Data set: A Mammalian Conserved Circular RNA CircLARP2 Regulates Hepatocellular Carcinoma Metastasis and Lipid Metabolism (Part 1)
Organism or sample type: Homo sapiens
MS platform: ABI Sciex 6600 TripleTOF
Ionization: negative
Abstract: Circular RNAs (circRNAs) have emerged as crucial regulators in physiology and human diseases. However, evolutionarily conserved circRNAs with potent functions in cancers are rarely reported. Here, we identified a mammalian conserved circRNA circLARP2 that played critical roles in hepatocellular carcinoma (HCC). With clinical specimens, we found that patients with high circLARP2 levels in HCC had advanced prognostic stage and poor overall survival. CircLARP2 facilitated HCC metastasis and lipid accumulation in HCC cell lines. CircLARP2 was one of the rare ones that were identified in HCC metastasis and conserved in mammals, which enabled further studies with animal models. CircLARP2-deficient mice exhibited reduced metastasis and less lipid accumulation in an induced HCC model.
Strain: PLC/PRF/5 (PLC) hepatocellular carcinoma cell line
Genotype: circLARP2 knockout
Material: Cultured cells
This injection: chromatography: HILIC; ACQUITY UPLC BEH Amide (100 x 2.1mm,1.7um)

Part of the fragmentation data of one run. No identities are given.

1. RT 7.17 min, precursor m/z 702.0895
702.094;999, 243.032;72, 537.972;72, 538.940;72, 562.046;72, 582.042;72
670.305;72, 670.392;72

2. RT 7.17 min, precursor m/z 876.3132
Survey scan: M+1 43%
876.310;999, 290.075;10, 290.092;10, 466.142;10, 739.223;10, 775.266;10
859.022;10, 859.294;10

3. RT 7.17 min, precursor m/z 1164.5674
1164.575;999, 876.323;253, 877.280;31, 290.094;16, 876.364;16, 1160.867;16

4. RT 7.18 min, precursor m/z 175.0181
59.014;999, 71.013;999, 78.958;999, 88.038;999

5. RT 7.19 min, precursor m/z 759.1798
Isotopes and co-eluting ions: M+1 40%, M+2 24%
759.177;999, 715.193;178, 306.082;159, 304.055;137, 338.055;137, 681.208;136
272.089;110, 558.242;110, 563.216;110, 454.104;82, 715.208;82, 681.164;82
376.121;55, 399.149;55, 410.121;55, 519.200;55, 563.240;55, 644.108;55
682.206;55, 715.238;55, 143.049;27, 254.075;27

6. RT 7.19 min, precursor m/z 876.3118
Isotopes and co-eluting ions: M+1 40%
876.311;999, 759.177;27, 290.087;20, 290.101;20, 454.104;13, 681.186;13
759.200;13, 858.318;13, 873.543;13, 873.576;13, 87.009;7, 161.043;7
214.047;7, 304.060;7, 376.126;7, 420.118;7, 466.158;7, 485.692;7
558.036;7, 558.272;7, 563.223;7, 632.980;7

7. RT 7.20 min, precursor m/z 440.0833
311.091;999, 396.143;450, 192.037;197, 293.077;174, 378.123;141, 114.059;132
158.042;106, 171.079;106, 175.048;106, 353.124;106, 422.117;106, 128.039;79
397.119;79, 422.143;79, 42.000;53, 146.043;53, 162.040;53, 169.052;53
169.063;53, 176.057;53, 182.170;53, 197.058;53

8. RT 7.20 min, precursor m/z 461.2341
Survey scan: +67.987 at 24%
417.203;999, 396.148;561, 243.028;331, 440.126;331, 311.081;248, 333.077;248
387.202;248, 440.111;248, 144.078;165, 174.086;165, 175.053;165, 179.036;165
195.051;165, 241.098;165, 293.084;165, 342.142;165, 343.211;165, 399.188;165
444.099;165, 78.959;83, 96.008;83, 119.029;83

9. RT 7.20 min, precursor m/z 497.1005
197.054;999, 78.958;666, 105.999;666, 153.069;666, 417.200;666, 440.146;666
175.022;333, 179.037;333, 192.029;333, 193.029;333, 243.028;333, 304.041;333
304.058;333, 346.062;333, 440.120;333, 453.216;333, 462.134;333

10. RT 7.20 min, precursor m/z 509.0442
243.024;999, 344.975;206, 78.961;157, 197.050;63, 326.969;63

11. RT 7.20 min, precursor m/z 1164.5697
1164.566;999, 243.026;161, 243.041;46, 326.953;23, 344.970;23, 638.805;23

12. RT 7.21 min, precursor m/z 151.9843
78.963;999

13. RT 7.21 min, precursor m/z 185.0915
85.040;999

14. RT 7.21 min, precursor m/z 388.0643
128.039;999, 78.960;400, 166.982;400, 300.043;400, 115.047;200, 130.084;200
197.121;200, 225.124;200, 241.111;200, 241.120;200, 243.138;200

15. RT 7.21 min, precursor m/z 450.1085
114.018;999, 134.050;999, 286.097;999, 96.974;500, 111.012;500, 128.033;500
131.041;500, 132.050;500, 170.026;500, 185.059;500, 225.136;500, 240.089;500
282.094;500, 330.122;500, 406.150;500

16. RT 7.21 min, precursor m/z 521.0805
243.022;999, 357.000;500, 78.955;250, 229.982;250, 255.050;250, 338.970;250
345.116;250, 401.179;250, 433.158;250, 467.062;250, 477.140;250, 477.171;250

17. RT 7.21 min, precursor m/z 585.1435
541.213;999, 243.026;897, 80.918;358, 424.979;358, 78.959;238, 157.063;238
541.171;238, 541.249;238, 176.932;119, 300.011;119, 319.017;119, 363.108;119
409.012;119, 419.963;119, 420.911;119, 423.651;119, 424.010;119, 429.158;119
465.127;119, 470.195;119, 540.230;119, 541.288;119

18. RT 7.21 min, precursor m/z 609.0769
609.082;999, 365.071;380, 304.028;237, 498.042;181, 210.999;142, 322.041;142
96.969;113, 110.037;113, 243.028;113, 272.956;85, 383.999;85, 78.962;57
286.023;57, 365.987;57, 384.026;57, 400.056;57, 499.024;57, 511.109;57
541.187;57, 61.986;28, 174.972;28, 272.942;28

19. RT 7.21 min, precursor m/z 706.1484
462.110;999, 609.072;599, 365.066;400, 609.103;400, 78.960;200, 195.045;200
203.072;200, 318.021;200, 318.036;200, 347.009;200, 383.999;200, 444.091;200
447.993;200, 450.003;200, 462.132;200, 462.234;200, 498.023;200, 542.037;200
645.978;200, 662.268;200, 684.362;200, 685.970;200

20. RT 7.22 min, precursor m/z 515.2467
515.241;999, 400.214;764, 399.239;562, 311.091;270, 440.114;194, 471.253;179
396.145;143, 440.140;143, 381.226;107, 115.000;72, 128.033;72, 129.070;72
132.029;72, 145.097;72, 192.025;72, 200.106;72, 242.118;72, 311.113;72
378.132;72, 497.233;72, 124.036;36, 158.037;36

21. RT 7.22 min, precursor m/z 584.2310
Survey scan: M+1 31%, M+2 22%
584.224;999, 540.204;557, 515.241;309, 243.028;144, 318.016;144, 399.230;108
399.250;108, 400.225;108, 515.266;108, 540.240;107, 142.049;72, 157.065;72
419.969;72, 424.968;72, 464.027;72, 541.213;72, 78.959;36, 182.100;36
201.093;36, 312.155;36, 440.137;36, 469.976;36

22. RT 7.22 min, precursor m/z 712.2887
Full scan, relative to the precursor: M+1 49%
712.284;999, 682.133;455, 491.195;192, 653.036;144, 680.116;144, 461.184;96
625.269;96, 682.305;96, 100.000;48, 270.108;48, 346.038;48, 353.079;48
408.001;48, 415.019;48, 491.170;48, 548.978;48, 584.220;48, 679.977;48
682.269;48, 683.113;48, 694.249;48

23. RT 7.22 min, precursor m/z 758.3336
758.337;999, 643.309;104, 304.070;83, 338.053;83, 272.082;62, 681.194;62
682.111;62, 715.178;62, 272.096;42, 306.075;42, 454.105;42, 682.089;42
712.265;42, 713.297;42, 740.320;42, 132.034;21, 175.012;21, 254.077;21
376.132;21, 410.107;21, 420.124;21, 491.189;21

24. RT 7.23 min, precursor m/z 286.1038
88.041;999, 71.011;666, 115.000;666, 73.040;333, 74.032;333, 103.051;333
104.035;333, 114.056;333, 127.049;333, 145.056;333, 219.182;333

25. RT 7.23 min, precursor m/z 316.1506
78.960;999, 113.039;999, 114.054;999, 135.978;999, 171.074;999, 59.007;500
71.016;500, 88.039;500, 111.016;500, 128.039;500, 146.044;500, 153.069;500
153.992;500, 168.035;500, 168.049;500, 170.092;500, 185.091;500, 187.096;500
241.004;500, 242.087;500, 242.116;500, 272.054;500

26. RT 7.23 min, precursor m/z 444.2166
78.959;999, 96.968;770, 223.004;641, 88.039;257, 100.040;257, 71.010;128
89.017;128, 119.035;128, 127.054;128, 128.034;128, 154.060;128, 220.885;128
227.112;128, 298.128;128, 328.190;128, 358.089;128, 384.787;128, 409.206;128
426.078;128, 426.159;128, 426.232;128

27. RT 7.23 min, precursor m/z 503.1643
243.028;999, 444.088;524, 78.955;393, 96.969;262, 179.062;262, 223.010;262
260.088;262, 467.071;262, 113.018;131, 113.028;131, 115.000;131, 143.048;131
158.920;131, 168.025;131, 195.996;131, 221.065;131, 242.284;131, 272.954;131
339.092;131, 364.956;131, 383.110;131, 485.206;131

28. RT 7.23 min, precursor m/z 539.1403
272.956;999, 328.039;962, 408.010;721, 78.958;568, 426.014;531, 346.054;438
158.932;265, 134.043;148, 96.966;133, 296.033;110, 243.026;88, 174.979;72
120.012;58, 175.012;58, 175.020;58, 210.997;58, 383.115;43

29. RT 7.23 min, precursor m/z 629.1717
540.050;999, 346.059;363, 328.037;349, 426.023;349, 272.954;279, 408.007;279
78.959;209, 134.045;209, 296.031;209, 96.968;139, 158.918;139, 175.012;139
210.995;139, 362.967;139, 629.168;139, 96.952;70, 158.927;70, 161.036;70
243.015;70, 323.017;70, 464.900;70, 464.912;70

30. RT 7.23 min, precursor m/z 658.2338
347.053;999, 540.047;999, 96.970;666, 89.023;333, 154.061;333, 161.045;333
290.087;333, 328.029;333, 346.054;333, 383.113;333, 408.013;333, 414.166;333
415.182;333, 425.124;333, 426.020;333, 560.203;333, 614.267;333, 615.239;333
615.257;333, 640.180;333, 640.291;333, 640.351;333

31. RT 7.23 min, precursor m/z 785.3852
541.047;999, 541.060;666, 665.135;666, 346.046;333, 414.175;333, 540.024;333
658.296;333, 725.943;333

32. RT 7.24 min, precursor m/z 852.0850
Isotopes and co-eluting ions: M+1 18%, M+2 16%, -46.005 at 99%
852.073;999, 830.076;338, 754.333;226, 830.137;226, 96.951;113, 810.065;113
830.367;113, 830.448;113, 850.355;113

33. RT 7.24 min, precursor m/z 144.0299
99.926;999

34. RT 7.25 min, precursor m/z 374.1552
96.965;999, 166.082;294, 210.092;294, 78.958;147, 97.958;147, 98.952;147
113.030;147, 128.039;147, 156.931;147, 210.080;147, 214.008;147, 228.081;147
242.070;147, 339.105;147

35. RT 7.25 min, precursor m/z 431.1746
96.959;999, 78.962;74, 396.109;74

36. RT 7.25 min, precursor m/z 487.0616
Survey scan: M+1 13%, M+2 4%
243.026;999, 78.960;114

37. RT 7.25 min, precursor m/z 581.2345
540.053;999, 272.956;641, 328.044;582, 408.007;484, 426.023;443, 346.051;203
563.026;147, 78.962;117, 134.045;89, 210.999;89, 323.027;89, 158.920;71
384.980;71, 96.966;53, 192.990;53, 402.996;53, 564.037;53

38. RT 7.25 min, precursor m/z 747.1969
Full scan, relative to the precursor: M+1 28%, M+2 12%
243.030;999, 540.044;672, 540.080;187, 408.013;94, 563.026;94, 747.188;94
78.954;47, 134.046;47, 158.921;47, 192.981;47, 238.986;47, 272.942;47
328.022;47, 346.054;47, 407.993;47, 426.011;47, 427.024;47, 564.040;47

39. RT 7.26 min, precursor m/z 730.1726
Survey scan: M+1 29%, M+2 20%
632.206;999, 96.959;436, 388.052;149, 633.199;130, 664.099;67

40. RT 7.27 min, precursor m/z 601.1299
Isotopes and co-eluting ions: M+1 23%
96.961;999, 346.059;373, 558.053;192

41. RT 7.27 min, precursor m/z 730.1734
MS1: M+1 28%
632.199;999, 540.053;552, 96.959;487, 730.167;89, 633.210;83, 388.049;78
272.952;41, 346.059;41, 633.178;40

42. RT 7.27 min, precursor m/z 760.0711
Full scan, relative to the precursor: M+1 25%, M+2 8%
558.063;999, 540.050;194, 632.206;60, 559.069;54, 638.031;42

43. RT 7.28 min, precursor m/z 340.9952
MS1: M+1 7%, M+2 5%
96.961;999

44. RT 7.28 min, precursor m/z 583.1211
583.113;999, 200.937;186, 78.961;112, 96.955;112, 282.052;112, 422.021;112
324.041;74, 565.022;74, 79.956;37, 176.932;37, 179.977;37, 282.019;37
300.043;37, 343.989;37, 361.993;37, 362.011;37, 463.050;37

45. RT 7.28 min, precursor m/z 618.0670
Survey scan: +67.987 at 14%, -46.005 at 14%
606.072;999, 384.988;180, 282.035;85, 402.987;78, 323.025;60, 362.001;59

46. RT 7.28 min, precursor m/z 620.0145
606.072;999, 540.043;431, 620.023;314, 522.034;135, 618.058;118, 403.001;94
426.017;94, 254.949;71, 78.956;47, 254.938;47, 272.944;47, 282.033;47
328.024;47, 328.049;47, 361.998;47, 384.968;47, 384.993;47, 408.010;47
522.008;47, 618.097;47

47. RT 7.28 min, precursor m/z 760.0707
558.056;999, 540.053;206, 559.079;41

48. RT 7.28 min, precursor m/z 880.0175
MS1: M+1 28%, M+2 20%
558.056;999, 659.999;826, 216.904;312, 540.050;189, 96.962;79, 346.057;79
782.061;79, 559.049;52, 675.105;52, 782.029;52

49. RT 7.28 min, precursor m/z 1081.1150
1081.114;999, 540.050;923, 541.059;53, 558.059;53, 675.112;53, 216.912;40
522.050;40, 660.017;40, 1063.088;40

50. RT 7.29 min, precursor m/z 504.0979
96.958;999, 388.110;103, 406.130;103, 113.034;69, 243.030;69, 260.083;69
277.092;69, 370.103;69

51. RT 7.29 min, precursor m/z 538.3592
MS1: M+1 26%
96.958;999, 128.026;400, 176.936;400, 282.035;400, 300.048;400, 78.955;200
192.025;200, 317.973;200, 326.072;200, 346.054;200, 362.033;200, 376.063;200
376.085;200, 426.000;200, 440.075;200, 441.084;200

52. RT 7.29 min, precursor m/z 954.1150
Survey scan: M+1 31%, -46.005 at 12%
540.050;999, 426.026;50

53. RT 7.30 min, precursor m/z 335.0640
152.999;999, 241.010;420, 333.059;409, 78.958;218, 243.017;163, 155.004;103
171.007;85, 96.970;68

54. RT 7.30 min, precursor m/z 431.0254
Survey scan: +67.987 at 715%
333.056;999, 96.963;236, 152.994;177, 158.923;169, 78.958;157, 111.019;132
384.977;118, 241.013;77, 402.993;55, 272.958;44

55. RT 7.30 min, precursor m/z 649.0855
402.993;999, 499.008;997, 384.977;874, 499.033;536, 254.947;341, 78.960;278
272.954;278, 305.019;278, 344.036;278, 158.932;222, 538.047;222, 344.047;166
111.021;111, 150.033;111, 174.979;111, 193.000;111, 290.963;111, 323.030;111
366.003;111, 498.039;111, 606.072;111, 631.019;111

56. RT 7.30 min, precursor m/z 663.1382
541.056;999, 540.050;501, 542.066;70, 272.963;65, 426.014;56, 409.009;41

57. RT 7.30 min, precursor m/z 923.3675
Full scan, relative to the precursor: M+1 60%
923.371;999, 541.059;116, 905.360;102, 540.060;52, 906.350;27, 808.338;20
906.375;20, 546.262;13, 661.266;13, 663.096;13, 790.346;13, 808.290;13
906.392;13, 238.890;7, 272.954;7, 328.031;7, 329.050;7, 347.050;7
407.995;7, 426.017;7, 429.877;7, 542.037;7

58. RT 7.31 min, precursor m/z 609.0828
609.082;999, 158.925;200, 78.959;97, 386.986;93, 387.988;91, 111.021;89
384.977;83, 385.984;61, 272.956;49, 402.984;39, 405.994;36, 284.042;30
364.014;29, 323.027;28, 363.009;27, 285.042;25, 282.035;23, 365.022;21
362.000;20, 96.973;19, 290.966;18, 405.001;18

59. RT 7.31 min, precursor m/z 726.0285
606.069;999, 684.053;379, 666.012;118, 628.061;100, 282.038;64, 383.000;64
402.990;64, 480.966;64, 623.000;64, 666.041;64, 726.018;64, 541.062;48
607.076;48, 684.086;48

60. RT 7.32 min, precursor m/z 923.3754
923.371;999, 809.157;864, 905.339;149, 606.075;96, 810.157;54, 404.995;46
402.996;35

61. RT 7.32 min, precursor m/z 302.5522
78.959;999, 111.022;512, 158.928;387, 282.040;290, 96.972;278, 42.000;213
176.938;126, 244.002;53

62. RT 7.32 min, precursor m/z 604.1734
402.996;999, 78.960;879, 158.927;868, 111.019;828, 380.011;460, 384.979;251
282.045;245, 96.972;162, 176.934;119, 305.006;119, 174.983;89, 305.026;89
401.727;89, 403.995;89, 244.006;60, 246.016;60, 262.011;60, 272.951;60
280.033;60, 300.055;60, 385.984;60

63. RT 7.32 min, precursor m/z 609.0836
609.078;999, 387.993;102, 386.986;87, 385.978;54, 384.982;53, 274.963;41
364.011;34, 405.004;33, 284.042;33, 405.997;32, 403.998;32, 365.009;30
282.038;29, 283.037;27, 362.000;27, 323.030;26, 402.993;22, 324.038;19
285.050;18, 363.012;15, 78.960;13, 272.956;13
